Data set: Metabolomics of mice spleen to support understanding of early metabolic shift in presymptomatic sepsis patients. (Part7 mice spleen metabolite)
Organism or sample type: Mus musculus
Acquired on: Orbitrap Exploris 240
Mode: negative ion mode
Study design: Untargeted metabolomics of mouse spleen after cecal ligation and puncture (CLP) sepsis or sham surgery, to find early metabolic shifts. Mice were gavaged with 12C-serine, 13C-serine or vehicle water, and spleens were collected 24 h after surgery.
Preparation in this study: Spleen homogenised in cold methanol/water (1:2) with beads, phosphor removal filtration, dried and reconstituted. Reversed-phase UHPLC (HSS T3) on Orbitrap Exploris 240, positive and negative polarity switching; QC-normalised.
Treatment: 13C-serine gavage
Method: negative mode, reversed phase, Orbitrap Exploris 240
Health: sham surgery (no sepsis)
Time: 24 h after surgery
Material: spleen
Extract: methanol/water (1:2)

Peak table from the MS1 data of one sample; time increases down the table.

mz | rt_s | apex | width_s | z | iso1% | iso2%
136.910 | 269 | 1.5e5 | 7 | - | - | -
180.900 | 269 | 1.1e5 | 7 | - | - | -
128.878 | 269 | 8.8e4 | 6 | - | - | -
349.868 | 269 | 8.4e4 | 14 | - | - | -
172.868 | 269 | 7.1e4 | 6 | - | - | -
332.146 | 270 | 2.1e5 | 3 | - | - | -
258.182 | 270 | 1.7e5 | 3 | - | - | -
125.873 | 270 | 1.3e5 | 4 | - | - | -
346.056 | 270 | 1.1e5 | 3 | - | - | -
438.213 | 270 | 6.1e4 | 3 | - | - | -
464.263 | 271 | 5.7e5 | 3 | 1 | 22 | -
354.178 | 271 | 2.5e5 | 3 | - | - | -
665.064 | 271 | 1.7e5 | 3 | - | - | -
343.995 | 271 | 1.1e5 | 20 | 1 | 12 | -
387.200 | 271 | 7.6e4 | 3 | - | - | -
247.962 | 271 | 4.4e5 | 3 | - | - | -
103.040 | 271 | 3.2e5 | 3 | - | - | -
132.868 | 271 | 2.0e5 | 7 | - | - | -
134.865 | 271 | 1.7e5 | 7 | - | - | -
329.220 | 271 | 1.2e5 | 3 | - | - | -
257.078 | 271 | 1.2e5 | 3 | - | - | -
260.125 | 271 | 1.1e5 | 3 | - | - | -
365.974 | 271 | 1.1e5 | 3 | - | - | -
376.003 | 271 | 1.1e5 | 3 | - | - | -
203.973 | 271 | 8.7e4 | 3 | - | - | -
339.838 | 271 | 7.6e4 | 7 | - | - | -
219.009 | 271 | 7.4e4 | 3 | - | - | -
157.872 | 271 | 7.1e4 | 7 | - | - | -
136.863 | 271 | 7.0e4 | 6 | - | - | -
193.944 | 271 | 6.1e4 | 3 | - | - | -
237.934 | 272 | 4.3e5 | 3 | - | - | -
162.839 | 272 | 3.4e5 | 5 | - | - | -
160.842 | 272 | 3.3e5 | 6 | - | - | -
227.905 | 272 | 2.7e5 | 3 | - | - | -
229.902 | 272 | 2.0e5 | 3 | - | - | -
239.931 | 272 | 1.5e5 | 3 | - | - | -
126.881 | 272 | 1.3e5 | 7 | - | - | -
170.871 | 272 | 1.1e5 | 7 | - | - | -
164.836 | 272 | 9.4e4 | 6 | - | - | -
219.846 | 272 | 8.6e4 | 5 | - | - | -
183.848 | 272 | 7.3e4 | 5 | - | - | -
187.861 | 272 | 6.4e4 | 5 | - | - | -
423.247 | 272 | 6.2e4 | 3 | - | - | -
215.868 | 273 | 3.1e5 | 6 | - | - | -
125.873 | 273 | 3.0e5 | 3 | - | - | -
456.222 | 273 | 2.6e5 | 3 | 1 | 22 | -
373.209 | 273 | 2.4e5 | 3 | - | - | -
387.225 | 273 | 2.2e5 | 2 | - | - | -
217.866 | 273 | 2.1e5 | 7 | - | - | -
244.130 | 273 | 2.0e5 | 3 | - | - | -
127.870 | 273 | 1.8e5 | 6 | - | - | -
137.899 | 273 | 1.8e5 | 7 | - | - | -
229.874 | 273 | 1.4e5 | 7 | - | - | -
197.902 | 273 | 1.1e5 | 7 | - | - | -
205.840 | 273 | 9.4e4 | 3 | - | - | -
287.136 | 273 | 8.5e4 | 3 | - | - | -
207.837 | 273 | 8.2e4 | 5 | - | - | -
221.842 | 273 | 6.9e4 | 5 | - | - | -
123.902 | 273 | 6.1e4 | 7 | - | - | -
429.247 | 273 | 2.6e5 | 3 | - | - | -
344.031 | 273 | 1.3e5 | 3 | - | - | -
250.922 | 273 | 1.0e5 | 3 | - | - | -
369.979 | 273 | 9.6e4 | 3 | - | - | -
334.003 | 273 | 7.8e4 | 3 | - | - | -
345.039 | 273 | 7.2e4 | 3 | - | - | -
453.067 | 273 | 6.1e4 | 2 | - | - | -
414.284 | 274 | 4.5e5 | 3 | 1 | 18 | -
296.957 | 274 | 3.4e5 | 3 | - | - | -
313.959 | 274 | 2.5e5 | 3 | - | - | -
700.383 | 274 | 2.0e5 | 3 | - | - | -
152.023 | 274 | 1.6e5 | 3 | - | - | -
402.984 | 274 | 1.5e5 | 3 | - | - | -
337.960 | 274 | 1.1e5 | 3 | - | - | -
276.899 | 274 | 9.1e4 | 3 | - | - | -
286.928 | 274 | 8.8e4 | 3 | - | - | -
250.951 | 274 | 8.3e4 | 3 | - | - | -
315.204 | 274 | 8.1e4 | 3 | - | - | -
364.981 | 274 | 6.7e4 | 3 | - | - | -
150.018 | 274 | 6.3e4 | 3 | - | - | -
279.954 | 274 | 6.2e4 | 3 | - | - | -
438.175 | 274 | 6.0e4 | 3 | - | - | -
286.141 | 275 | 3.1e5 | 5 | 1 | 11 | -
261.109 | 275 | 1.0e5 | 3 | - | - | -
380.134 | 275 | 2.7e5 | 2 | - | - | -
288.120 | 275 | 2.5e5 | 4 | - | - | -
403.068 | 275 | 1.5e5 | 2 | - | - | -
358.071 | 275 | 8.9e4 | 3 | - | - | -
386.168 | 275 | 6.8e4 | 3 | - | - | -
502.216 | 276 | 5.3e5 | 2 | - | - | -
356.000 | 276 | 2.0e5 | 4 | - | - | -
376.057 | 276 | 1.8e5 | 4 | - | - | -
366.029 | 276 | 1.4e5 | 3 | - | - | -
344.158 | 276 | 1.1e5 | 3 | - | - | -
528.116 | 276 | 1.1e5 | 3 | - | - | -
357.997 | 276 | 9.8e4 | 4 | - | - | -
530.211 | 276 | 9.4e4 | 2 | - | - | -
408.052 | 276 | 7.5e4 | 3 | - | - | -
247.094 | 276 | 6.7e4 | 3 | - | - | -
130.944 | 276 | 6.6e4 | 5 | - | - | -
381.039 | 276 | 6.3e4 | 5 | - | - | -
